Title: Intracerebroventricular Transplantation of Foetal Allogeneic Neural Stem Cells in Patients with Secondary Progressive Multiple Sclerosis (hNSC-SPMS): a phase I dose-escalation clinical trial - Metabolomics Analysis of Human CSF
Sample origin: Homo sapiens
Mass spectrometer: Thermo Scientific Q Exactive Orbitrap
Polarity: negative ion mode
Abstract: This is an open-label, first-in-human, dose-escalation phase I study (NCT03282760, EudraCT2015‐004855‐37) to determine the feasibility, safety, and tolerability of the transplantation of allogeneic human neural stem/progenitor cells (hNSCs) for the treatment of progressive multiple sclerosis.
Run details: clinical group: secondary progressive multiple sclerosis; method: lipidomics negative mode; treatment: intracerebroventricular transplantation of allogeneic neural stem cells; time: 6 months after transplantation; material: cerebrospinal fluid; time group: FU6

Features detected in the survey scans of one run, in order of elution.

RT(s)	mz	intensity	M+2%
162	174.1125	1.9e4	-
162	333.1382	5.7e4	-
162	463.3286	4.7e4	-
162	227.1652	3.4e4	-
162	157.0608	2.9e4	-
162	895.1555	2.7e4	-
162	167.0438	2.3e4	-
162	183.0767	1.6e4	-
163	655.4219	7.8e4	-
163	453.0376	4.7e4	-
163	437.0254	4.2e4	-
163	388.0618	3.8e4	-
163	267.2326	2.9e4	-
163	200.1731	2.3e4	-
163	697.1651	2.2e4	-
163	191.0931	2.2e4	-
163	165.2611	1.9e4	-
163	695.1657	9.2e4	-
163	1074.2567	8.1e4	-
163	347.0112	7.2e4	-
163	584.1033	5.4e4	-
163	274.9721	2.8e4	-
163	186.1126	2.5e4	-
163	191.0819	2.5e4	-
164	1075.2556	9.0e4	-
164	225.3775	5.2e4	-
164	255.6578	4.6e4	-
164	232.9241	4.2e4	-
164	297.5814	3.1e4	-
164	301.1447	3.1e4	-
164	165.1023	2.6e4	-
164	173.0241	2.5e4	-
164	189.1023	1.8e4	-
164	159.9446	4.3e4	-
164	313.6568	4.2e4	-
164	224.6717	3.4e4	-
164	157.0346	3.0e4	-
164	262.1557	2.7e4	-
164	133.0395	2.1e4	-
165	238.6768	1.0e5	-
165	396.0695	9.6e4	-
165	242.0611	9.3e4	-
165	397.2441	8.1e4	-
165	227.0287	8.0e4	-
165	397.0666	7.9e4	-
165	222.9365	7.3e4	-
165	598.1307	6.0e4	-
165	212.1287	5.7e4	-
165	430.0174	4.2e4	-
165	223.6769	4.0e4	-
165	179.9040	3.3e4	-
166	135.0470	8.9e4	-
166	537.1334	5.6e4	-
166	449.0809	4.2e4	-
166	270.1812	3.8e4	-
166	214.1444	2.7e4	-
166	708.0768	6.6e4	-
166	662.0550	6.3e4	-
166	177.1024	2.8e4	-
167	221.1291	5.4e4	-
167	139.0864	5.1e4	-
167	323.2207	4.9e4	-
167	151.0500	3.9e4	-
167	203.0288	3.7e4	-
167	152.0706	3.5e4	-
167	191.0817	2.9e4	-
167	144.0654	2.1e4	-
167	465.0569	9.1e4	-
167	390.3127	9.1e4	-
167	157.0859	3.7e4	-
167	185.1175	3.7e4	-
168	311.2956	7.3e4	-
168	743.3729	5.1e4	-
169	984.2067	5.4e4	-
169	337.3116	5.8e4	-
169	433.1208	5.4e4	-
169	473.3855	5.2e4	-
169	299.0508	4.6e4	-
169	143.1066	3.5e4	-
169	369.3008	3.2e4	-
170	461.3966	7.7e4	-
170	460.8447	7.3e4	-
170	355.0325	4.5e4	-
170	143.0701	3.6e4	-
170	271.2279	3.5e4	-
170	186.1126	2.6e4	-
170	597.1010	6.4e4	-
170	253.0751	5.5e4	-
170	215.0093	2.8e4	-
170	227.1649	2.1e4	-
171	985.2061	6.2e4	-
171	596.1009	5.7e4	-
171	646.1314	5.5e4	-
172	226.1443	4.2e4	-
172	152.0706	3.7e4	-
172	211.1082	5.0e4	-
172	325.1845	4.4e4	-
172	172.0969	3.6e4	-
173	653.0889	9.5e4	-
173	281.0158	9.1e4	-
173	226.9865	7.6e4	-
173	315.0833	5.9e4	-
173	236.1401	4.6e4	-
173	239.1400	2.9e4	-
173	565.1637	1.0e5	-
173	654.0889	8.4e4	-
173	657.2371	7.3e4	-
173	433.1209	6.8e4	-
173	544.1538	6.3e4	-
173	202.0290	5.6e4	-
174	526.0790	9.3e4	-
174	551.1474	7.2e4	-
174	338.9906	6.9e4	-
174	1076.2535	6.3e4	-
174	193.0976	4.3e4	-
174	184.0970	3.3e4	-
174	211.1447	3.1e4	-
174	198.1130	2.9e4	-
175	531.1376	8.9e4	-
175	560.1495	8.4e4	-
175	655.1590	6.9e4	-
175	179.0817	4.2e4	-
175	141.0657	3.9e4	-
175	242.2206	3.9e4	-
175	157.0607	2.9e4	-
175	208.9757	2.7e4	-
175	747.3882	8.1e4	-
175	228.2048	4.8e4	-
175	461.3971	6.9e4	-
175	130.0399	2.4e4	-
176	1073.2560	9.5e4	-
176	656.1600	3.8e4	-
176	226.0290	3.5e4	-
176	1077.2546	3.4e4	-
177	372.0499	3.7e4	-
177	467.2862	3.3e4	-
177	242.0555	3.1e4	-
177	168.1022	3.1e4	-
177	257.2396	3.0e4	-
177	281.0163	2.7e4	-
177	210.1130	2.6e4	-
177	195.1135	4.5e4	-
177	164.0821	4.2e4	-
177	248.1406	3.9e4	-
177	224.1288	3.8e4	-
177	167.0192	2.9e4	-
177	262.1560	2.7e4	-
177	237.1242	2.7e4	-
177	673.1500	2.5e4	-
177	284.1700	2.2e4	-
177	191.0821	2.0e4	-
177	210.1245	1.9e4	-
177	205.0978	1.8e4	-
177	257.1510	1.6e4	-
177	270.1464	1.5e4	-
178	177.1026	2.0e4	-
178	173.1174	1.7e4	-
178	132.0443	1.6e4	-
178	127.0865	1.6e4	-
178	731.0668	3.8e4	-
178	239.1401	2.5e4	-
178	659.0270	1.9e4	-
178	192.9579	1.8e4	-
178	147.0554	1.3e4	-
178	240.1607	1.1e4	-
178	425.2768	7.8e4	-
178	351.2517	4.1e4	-
178	201.9354	3.1e4	-
178	205.1088	1.8e4	-
178	196.0973	1.7e4	-
178	166.0978	1.6e4	-
178	225.1855	1.1e4	-
179	417.3228	8.8e4	-
179	368.2424	2.3e4	-
179	447.2712	1.9e4	-
179	214.1891	1.5e4	-
179	179.0556	1.5e4	-
179	408.2675	1.4e4	-
179	198.0764	1.2e4	-
179	151.0127	9.8e3	-
179	733.0654	1.8e4	-
179	174.9916	1.1e4	-
180	505.0509	3.6e4	-
180	283.7618	1.8e4	-
180	259.1215	1.4e4	-
180	125.0708	1.4e4	-
180	425.0539	1.1e4	-
180	159.9778	8.8e3	-
180	253.0751	3.5e4	-
180	418.3262	2.1e4	-
180	309.2802	1.7e4	-
180	223.1199	1.4e4	-
180	615.1607	1.2e4	-
181	655.1234	6.9e4	27
181	595.1554	5.8e4	39
181	221.0487	2.8e4	-
181	224.1404	2.5e4	-
181	669.1204	2.3e4	-
181	219.1135	2.2e4	-
181	670.1215	1.6e4	-
